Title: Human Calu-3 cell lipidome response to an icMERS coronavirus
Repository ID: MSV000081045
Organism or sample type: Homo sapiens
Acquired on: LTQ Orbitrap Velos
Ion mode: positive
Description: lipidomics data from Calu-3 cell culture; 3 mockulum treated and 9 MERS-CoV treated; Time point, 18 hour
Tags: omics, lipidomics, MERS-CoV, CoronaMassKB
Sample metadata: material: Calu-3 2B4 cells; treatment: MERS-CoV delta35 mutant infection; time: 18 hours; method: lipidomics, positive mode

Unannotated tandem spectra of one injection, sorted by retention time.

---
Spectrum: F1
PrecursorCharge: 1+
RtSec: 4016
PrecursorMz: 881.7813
mz: [184.030,184.999,278.897,577.771,579.720,594.687,599.882,624.927,625.673,698.821,706.611,740.890,794.000,796.836,820.925,821.844,822.777,823.853,863.024,863.948,864.816,873.061]
relInt: [1000,128,73,33,29,28,33,28,63,45,38,67,60,98,81,392,612,83,94,363,114,29]

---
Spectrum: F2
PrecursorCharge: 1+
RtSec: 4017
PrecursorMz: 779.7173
mz: [387.302,388.427,392.307,393.311,522.722,523.641,633.691,654.741,655.675,656.790,719.760,720.521,721.610,723.662,732.764,737.666,743.750,744.684,760.819,761.791,762.713,763.682]
relInt: [35,37,85,91,22,31,67,43,166,106,59,32,137,65,54,35,177,1000,85,294,238,46]

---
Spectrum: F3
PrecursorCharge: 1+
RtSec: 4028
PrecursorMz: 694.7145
mz: [90.879,97.100,121.092,170.962,184.073,284.232,309.277,311.294,337.309,338.313,339.319,352.393,356.384,397.344,431.722,531.063,627.130,658.676,676.696,685.513]
relInt: [173,253,227,216,406,199,514,1000,716,999,503,414,236,220,196,226,180,239,822,241]

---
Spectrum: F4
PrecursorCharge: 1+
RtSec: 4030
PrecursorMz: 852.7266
mz: [97.101,109.101,111.117,120.966,146.982,164.008,184.073,400.996,577.519,647.632,669.615,689.644,711.625,793.606]
relInt: [51,21,28,24,614,42,883,28,50,509,289,48,44,1000]

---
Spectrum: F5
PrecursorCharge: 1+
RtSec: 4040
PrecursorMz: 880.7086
mz: [183.999,581.659,594.576,604.615,605.702,606.677,696.610,697.735,739.804,819.737,820.734,821.724,822.752,837.736,862.165,862.943,863.887]
relInt: [508,20,26,25,42,20,40,39,36,90,1000,868,25,84,47,57,38]

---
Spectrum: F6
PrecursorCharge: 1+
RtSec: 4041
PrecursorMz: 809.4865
mz: [339.985,417.469,434.412,435.467,749.585,792.309]
relInt: [174,526,39,1000,21,143]

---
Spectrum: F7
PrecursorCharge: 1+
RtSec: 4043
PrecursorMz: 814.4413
mz: [125.000,184.073,185.077,339.289,340.292,395.351,423.382,451.415,476.385,814.444]
relInt: [26,1000,24,230,34,30,83,20,38,226]

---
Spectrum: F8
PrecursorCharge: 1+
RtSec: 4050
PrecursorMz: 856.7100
mz: [184.020,592.654,796.819,838.960]
relInt: [1000,32,25,38]

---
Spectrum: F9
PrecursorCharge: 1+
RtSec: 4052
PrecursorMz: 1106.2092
mz: [296.331,297.334,552.608,553.611,554.613,555.615]
relInt: [52,34,568,1000,490,64]

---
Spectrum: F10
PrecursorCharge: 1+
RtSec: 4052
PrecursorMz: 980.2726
mz: [147.065,149.045,207.032,221.084,222.085,225.042,239.095,266.999,281.051,282.051,285.009,299.061,300.061,341.017,342.018,355.069,356.069,359.028,360.029,415.036,416.037,429.088]
relInt: [325,751,159,1000,221,493,235,193,932,357,218,600,222,801,434,708,346,469,263,348,230,182]

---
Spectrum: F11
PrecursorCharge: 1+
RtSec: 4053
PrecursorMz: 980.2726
mz: [147.065,149.045,167.055,207.032,221.084,225.042,239.094,266.998,281.051,285.009,299.061,306.007,308.004,326.965,341.017,344.975,355.069,359.028,400.983,415.036,429.088,475.003]
relInt: [228,583,72,235,845,417,229,158,1000,234,595,90,101,109,951,121,873,617,150,451,225,70]

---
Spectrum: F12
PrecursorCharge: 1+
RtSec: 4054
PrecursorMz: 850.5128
mz: [95.085,97.101,109.101,121.101,125.000,146.982,184.073,274.969,315.901,316.903,398.995,399.996,400.996,633.108,667.598,674.951,791.583]
relInt: [33,36,22,20,50,271,1000,25,34,56,84,93,236,23,23,23,33]

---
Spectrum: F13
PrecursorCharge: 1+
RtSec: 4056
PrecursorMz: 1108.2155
mz: [296.331,297.334,298.338,552.608,553.611,554.613,555.616,556.619]
relInt: [32,44,24,160,652,1000,697,203]

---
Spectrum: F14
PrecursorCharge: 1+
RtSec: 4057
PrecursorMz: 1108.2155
mz: [552.881,553.813,554.680,555.608,556.624]
relInt: [253,847,1000,538,95]

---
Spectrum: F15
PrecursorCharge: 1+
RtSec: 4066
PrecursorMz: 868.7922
mz: [120.966,124.999,146.981,184.073,207.998,260.961,534.596,600.503,616.518,617.530,661.609,663.616,685.667,724.494,783.565,809.661,810.546]
relInt: [31,20,162,1000,112,77,50,27,25,104,22,24,203,32,29,87,410]

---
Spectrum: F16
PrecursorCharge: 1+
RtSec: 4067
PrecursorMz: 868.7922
mz: [184.053,425.463,427.360,441.441,451.508,455.444,483.456,549.607,594.670,693.740,705.888,707.698,723.809,745.892,749.841,763.789,783.730,808.843,809.808,810.712,851.013,851.841]
relInt: [64,39,125,52,113,82,50,42,42,103,77,38,39,74,56,55,229,148,685,1000,223,113]

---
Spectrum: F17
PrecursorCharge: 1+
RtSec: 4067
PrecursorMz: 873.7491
mz: [184.073,185.077,423.307,451.339,477.355,801.694,873.749]
relInt: [134,16,12,5,10,9,1000]

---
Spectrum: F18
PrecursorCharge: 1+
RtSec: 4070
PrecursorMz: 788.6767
mz: [125.000,184.073,296.331,300.325,534.596,552.607,788.670]
relInt: [58,1000,236,28,67,773,21]

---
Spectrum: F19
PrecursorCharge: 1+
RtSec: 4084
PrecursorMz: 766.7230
mz: [95.085,97.100,109.101,121.100,123.117,125.000,133.085,146.982,164.008,184.073,283.258,494.426,495.432,514.890,521.446,540.890,561.520,583.503,625.517,668.474,707.498,708.914]
relInt: [60,31,59,43,45,37,43,210,59,1000,31,42,33,62,41,34,34,43,71,84,211,216]

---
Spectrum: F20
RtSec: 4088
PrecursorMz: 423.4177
mz: [97.128,111.141,123.038,125.097,331.407,333.371,349.356,363.277,365.225,367.367,369.442,370.362,387.464,405.371,406.300,414.897]
relInt: [24,21,23,23,49,31,135,57,32,24,1000,33,43,294,65,46]

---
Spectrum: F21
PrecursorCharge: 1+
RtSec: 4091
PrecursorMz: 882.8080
mz: [183.991,423.518,441.355,451.484,469.477,579.600,580.634,581.567,583.690,605.637,606.616,607.622,707.758,721.865,749.794,763.703,797.720,822.780,823.745,824.806,864.989,865.798]
relInt: [643,151,459,392,282,161,305,535,157,266,758,1000,219,156,212,202,186,273,241,160,741,658]

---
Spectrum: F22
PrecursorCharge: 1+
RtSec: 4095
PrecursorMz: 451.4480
mz: [361.413,379.397,391.416,397.447,433.393]
relInt: [29,60,21,1000,90]

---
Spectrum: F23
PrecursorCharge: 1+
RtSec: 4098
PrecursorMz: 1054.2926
mz: [147.065,149.045,207.032,221.084,222.084,225.043,239.095,266.998,281.051,282.051,285.009,299.061,300.061,341.017,342.018,355.069,356.070,359.028,360.029,400.983,415.036,416.037]
relInt: [285,700,239,1000,225,483,268,230,918,323,296,536,203,672,288,936,416,395,162,187,294,157]

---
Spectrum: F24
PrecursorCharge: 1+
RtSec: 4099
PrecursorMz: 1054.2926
mz: [147.066,149.045,167.055,207.032,209.012,221.084,225.043,239.095,266.999,281.051,285.009,295.102,299.061,326.965,341.017,344.975,355.069,359.028,400.984,415.036,429.088,475.003]
relInt: [193,497,48,177,42,843,383,222,190,811,273,50,449,102,639,104,1000,399,191,292,139,42]

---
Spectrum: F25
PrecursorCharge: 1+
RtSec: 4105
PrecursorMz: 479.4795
mz: [387.390,405.436,407.448,419.176,425.467,461.449,462.371]
relInt: [44,166,46,23,1000,87,21]

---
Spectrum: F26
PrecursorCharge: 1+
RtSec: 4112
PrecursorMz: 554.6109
mz: [296.649,297.628,535.930]
relInt: [283,336,1000]

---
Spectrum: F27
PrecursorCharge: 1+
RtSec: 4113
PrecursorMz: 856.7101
mz: [184.006,592.636,769.415,771.737,796.838,797.684,798.857,837.901,838.902,839.852]
relInt: [1000,26,21,96,39,21,26,47,106,30]

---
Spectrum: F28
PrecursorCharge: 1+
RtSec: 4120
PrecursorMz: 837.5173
mz: [333.351,339.987,444.842,445.490,463.456,778.672,819.970,820.628]
relInt: [21,141,33,545,1000,36,38,68]

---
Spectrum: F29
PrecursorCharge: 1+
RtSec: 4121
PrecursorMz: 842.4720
mz: [184.040,269.220,287.245,313.292,369.430,392.358,420.295,495.535,521.544,523.663,543.548,569.547,571.611,575.674,597.596,625.640,782.819,783.828,807.901,823.931,825.048,825.851]
relInt: [37,52,89,91,27,56,30,378,1000,30,72,160,112,54,338,249,38,30,69,77,151,986]

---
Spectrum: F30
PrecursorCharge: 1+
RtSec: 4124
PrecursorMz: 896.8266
mz: [451.422,455.454,479.494,483.396,569.437,593.590,599.589,615.449,617.655,625.548,641.478,693.676,735.728,749.745,763.697,811.724,836.562,837.712,838.807,861.826,878.900,879.806]
relInt: [243,407,500,194,214,157,133,156,131,117,139,265,171,190,163,174,220,328,249,166,500,1000]

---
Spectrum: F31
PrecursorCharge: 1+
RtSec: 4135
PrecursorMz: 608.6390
mz: [272.292,284.299,285.324,286.289,296.342,300.340,313.364,328.395,340.382,341.398,356.428,357.437,496.379,547.686,548.544,550.613,551.477,552.436,589.680,590.798,591.708]
relInt: [96,736,686,107,132,445,68,155,695,902,414,151,85,84,75,66,139,616,103,1000,917]

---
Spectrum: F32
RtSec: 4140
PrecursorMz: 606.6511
mz: [228.169,256.192,270.328,284.252,298.264,300.297,312.264,326.291,340.329,352.351,356.394,368.426,370.362,396.443,546.441,548.498,551.466,570.588,587.999,588.638,589.623]
relInt: [315,86,49,982,60,295,59,38,1000,47,441,116,44,638,55,61,38,39,38,480,231]

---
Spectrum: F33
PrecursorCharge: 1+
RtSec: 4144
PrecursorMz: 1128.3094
mz: [147.066,149.045,207.032,221.084,222.085,225.042,239.094,266.999,281.051,282.051,285.009,299.061,300.061,341.017,342.017,355.069,356.070,359.028,360.029,400.983,415.035,546.369]
relInt: [198,575,275,1000,215,566,291,274,844,203,341,474,175,728,307,843,401,444,174,175,211,348]

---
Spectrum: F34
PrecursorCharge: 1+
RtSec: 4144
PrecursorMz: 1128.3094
mz: [147.065,149.045,207.032,209.012,221.084,225.043,239.095,266.999,281.051,285.009,299.061,326.965,341.017,344.976,355.069,359.028,400.984,415.036,418.994,429.088,475.001,546.370]
relInt: [232,563,223,56,970,526,232,221,813,303,484,103,796,115,1000,520,201,292,73,221,62,96]

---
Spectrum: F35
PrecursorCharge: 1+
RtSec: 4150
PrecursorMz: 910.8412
mz: [95.085,97.101,109.101,123.116,171.138,184.073,185.078,186.079,199.169,213.186,226.070,249.212,266.158,283.018,432.981,451.457,479.479,793.424,793.606,836.848,850.873,892.897]
relInt: [40,33,35,53,38,1000,113,44,40,45,32,39,31,55,29,37,116,29,91,31,127,52]

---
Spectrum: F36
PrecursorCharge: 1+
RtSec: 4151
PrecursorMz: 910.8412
mz: [423.441,441.363,451.534,469.476,479.525,493.533,497.429,507.651,693.648,735.678,749.753,763.721,805.826,825.799,847.690,850.792,851.861,852.902,863.655,892.241,892.991,893.895]
relInt: [257,400,450,661,939,282,412,338,347,423,299,245,255,407,250,431,242,615,397,298,714,1000]

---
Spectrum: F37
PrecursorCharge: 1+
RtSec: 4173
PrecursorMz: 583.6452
mz: [268.300,269.303,270.307,273.298,296.331,297.335,298.338,299.341,301.330,302.333,324.362,325.366,326.369,327.373,329.361,330.364,352.394,353.397,354.400,564.635,565.639,583.648]
relInt: [83,149,73,17,126,277,169,19,31,18,101,279,205,26,35,23,43,138,124,396,131,1000]

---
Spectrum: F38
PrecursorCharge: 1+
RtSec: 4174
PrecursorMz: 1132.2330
mz: [296.331,297.334,324.362,534.597,552.608,553.611,554.614,562.628,563.632,580.638,581.642,582.645]
relInt: [91,32,28,23,1000,851,118,23,21,995,912,131]

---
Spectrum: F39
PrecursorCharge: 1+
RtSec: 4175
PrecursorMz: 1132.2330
mz: [552.793,553.719,580.789,581.700]
relInt: [931,564,1000,682]

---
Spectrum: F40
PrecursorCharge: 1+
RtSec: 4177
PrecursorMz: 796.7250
mz: [184.064,495.557,496.575,497.562,521.574,522.561,523.572,524.594,525.574,549.641,550.625,551.601,552.633,553.686,577.659,578.679,579.648,737.674,777.812,778.869,779.818]
relInt: [24,224,568,538,151,500,612,451,468,252,795,1000,42,27,63,251,366,138,22,67,238]

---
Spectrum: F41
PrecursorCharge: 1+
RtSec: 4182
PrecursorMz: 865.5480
mz: [340.028,473.576,490.133,491.550,805.789,806.765,846.893,848.068,848.718]
relInt: [130,688,22,1000,26,51,34,85,45]

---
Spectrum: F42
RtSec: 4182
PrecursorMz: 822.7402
mz: [521.585,522.561,523.530,524.534,525.532,547.569,548.588,549.600,550.584,551.539,575.621,576.606,577.575,578.586,579.596,603.608,604.599,605.599,805.066,805.772]
relInt: [249,751,741,65,56,77,267,581,895,1000,134,467,639,102,125,27,109,173,45,426]

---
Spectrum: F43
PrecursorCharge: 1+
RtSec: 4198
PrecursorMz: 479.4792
mz: [387.473,389.473,405.484,407.480,419.303,421.315,425.496,443.470,460.872,461.511,462.426]
relInt: [35,37,163,51,28,36,1000,26,35,117,31]

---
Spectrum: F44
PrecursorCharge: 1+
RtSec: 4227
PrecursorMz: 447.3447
mz: [85.048,99.044,140.997,148.924,289.087,307.159,389.243,429.372]
relInt: [260,203,861,88,1000,382,20,67]

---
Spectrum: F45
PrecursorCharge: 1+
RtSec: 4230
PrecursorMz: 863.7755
mz: [313.360,533.549,551.391,563.589,564.665,565.599,566.513,569.515,577.635,578.670,579.616,589.499,590.728,592.668,605.723,606.850,803.762,807.786,828.893,845.078,845.927,846.860]
relInt: [172,330,557,127,178,126,126,215,107,122,155,150,190,113,129,125,168,376,119,325,1000,577]

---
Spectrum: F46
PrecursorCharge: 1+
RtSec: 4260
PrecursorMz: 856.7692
mz: [184.073,856.777]
relInt: [1000,896]

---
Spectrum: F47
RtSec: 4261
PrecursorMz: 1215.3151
mz: [588.738,591.738,606.708,607.718,608.735,609.736,1155.102,1197.061]
relInt: [25,21,1000,856,806,799,24,35]

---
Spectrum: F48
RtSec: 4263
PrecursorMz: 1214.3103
mz: [606.764,608.771,609.765,1156.590]
relInt: [1000,952,21,21]

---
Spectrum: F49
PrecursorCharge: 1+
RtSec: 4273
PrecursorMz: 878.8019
mz: [576.740,577.642,578.627,579.560,603.652,604.602,605.574,607.663,860.762,861.819]
relInt: [22,318,984,1000,111,421,497,21,25,246]

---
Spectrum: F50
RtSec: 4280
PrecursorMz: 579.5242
mz: [121.074,123.095,135.065,136.061,137.083,149.084,151.108,163.102,165.136,221.211,239.230,240.226,247.238,248.238,265.263,266.243,267.225,313.293,314.293,321.328,322.316,504.568]
relInt: [66,101,148,63,117,104,106,57,88,63,579,415,223,237,1000,965,157,175,200,152,215,197]

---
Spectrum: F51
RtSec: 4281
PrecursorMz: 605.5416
mz: [135.051,136.034,137.064,149.076,151.079,163.069,165.107,247.212,248.230,265.254,266.235,267.214,293.291,321.307,322.318,323.302,339.304,340.298,341.315,530.561,531.561,548.590]
relInt: [107,36,33,85,59,49,49,234,191,1000,759,123,42,181,185,41,141,168,44,222,72,52]

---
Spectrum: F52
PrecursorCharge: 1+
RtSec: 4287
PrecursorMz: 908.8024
mz: [311.315,563.635,564.626,598.604,600.565,604.713,605.717,609.618,610.631,623.596,624.643,625.604,626.618,627.627,628.661,629.670,650.597,651.601,652.628,653.617,892.124,892.869]
relInt: [38,588,1000,41,39,77,53,76,148,49,129,477,986,287,90,36,40,135,399,38,85,595]

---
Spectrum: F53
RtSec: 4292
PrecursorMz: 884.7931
mz: [183.992,240.193,471.387,535.658,537.588,538.605,539.585,598.595,599.581,600.574,601.576,602.604,610.691,611.601,613.722,625.645,626.638,627.604,628.674,866.153,867.093,867.853]
relInt: [64,85,59,135,221,609,472,79,159,247,253,69,51,111,43,193,713,1000,71,83,198,792]

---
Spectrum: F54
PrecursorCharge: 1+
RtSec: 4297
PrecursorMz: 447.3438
mz: [85.065,99.060,141.046,148.982,289.148,307.208,429.426,431.167]
relInt: [277,224,858,87,1000,388,72,25]

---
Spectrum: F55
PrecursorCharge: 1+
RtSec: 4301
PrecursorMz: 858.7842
mz: [184.014,240.239,537.611,573.481,574.636,575.597,585.651,599.753,600.850,601.626,602.525,603.639,622.899,798.271,799.041,800.052,800.940,801.999,823.040,839.944,840.976,841.958]
relInt: [886,97,587,71,38,296,157,43,60,1000,64,34,62,33,31,34,42,46,57,103,361,445]

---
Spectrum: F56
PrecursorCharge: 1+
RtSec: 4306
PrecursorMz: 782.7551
mz: [95.085,109.100,118.085,123.116,146.982,184.073,196.957,221.872,340.726,360.228,440.458,509.457,523.473,531.727,537.488,577.516,594.815,599.498,659.057,669.012,675.851,682.687]
relInt: [86,96,58,99,452,1000,62,55,61,58,53,119,153,58,163,224,59,349,77,69,58,66]

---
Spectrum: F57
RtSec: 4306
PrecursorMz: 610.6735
mz: [591.811,592.798]
relInt: [1000,75]

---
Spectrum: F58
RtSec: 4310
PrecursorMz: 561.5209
mz: [121.051,123.005,135.004,136.986,149.020,151.023,163.121,177.133,191.149,205.128,219.165,233.272,237.164,279.233,281.264,289.257,295.360,305.371,307.248,503.336,543.574,544.502]
relInt: [142,121,199,117,209,108,160,163,119,113,111,85,147,123,101,491,95,95,1000,104,923,90]

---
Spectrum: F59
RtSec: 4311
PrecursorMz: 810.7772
mz: [509.549,510.595,511.592,523.609,535.625,536.629,537.562,538.597,539.578,550.581,551.662,564.625,565.608,750.695,751.640,752.865,753.776,754.769,755.770,791.888,792.961,793.811]
relInt: [48,73,80,114,50,224,1000,136,143,50,373,126,291,47,135,92,104,99,40,57,291,206]

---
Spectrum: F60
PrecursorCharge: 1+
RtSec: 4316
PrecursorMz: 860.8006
mz: [184.073,185.077,186.078,267.268,323.330,842.893]
relInt: [1000,218,69,140,40,23]

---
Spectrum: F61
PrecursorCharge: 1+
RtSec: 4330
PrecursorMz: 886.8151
mz: [97.100,109.100,111.116,123.117,184.073,185.077,186.076,233.079,397.900,472.963,578.525,579.528,580.422,580.540,602.519,607.547,681.130,719.412,726.626,829.780,830.797,868.927]
relInt: [37,61,35,46,1000,153,42,33,33,29,33,54,30,62,47,36,33,36,33,45,336,66]

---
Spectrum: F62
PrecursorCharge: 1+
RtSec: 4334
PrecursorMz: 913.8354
mz: [563.664,564.632,565.637,566.652,567.646,568.643,613.664,614.657,626.628,627.621,628.759,629.669,631.695,639.717,640.680,654.667,655.652,656.711,657.675,895.055,896.143,896.931]
relInt: [189,286,48,102,82,42,72,140,31,41,47,94,31,32,59,71,29,52,31,35,196,1000]

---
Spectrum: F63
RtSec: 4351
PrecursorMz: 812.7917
mz: [109.100,111.116,123.116,127.160,184.073,188.099,270.791,282.126,331.030,418.046,452.723,468.115,539.487,664.177,732.309,733.549,759.390,802.517]
relInt: [144,150,223,112,1000,104,93,108,110,109,106,114,131,111,107,122,131,104]
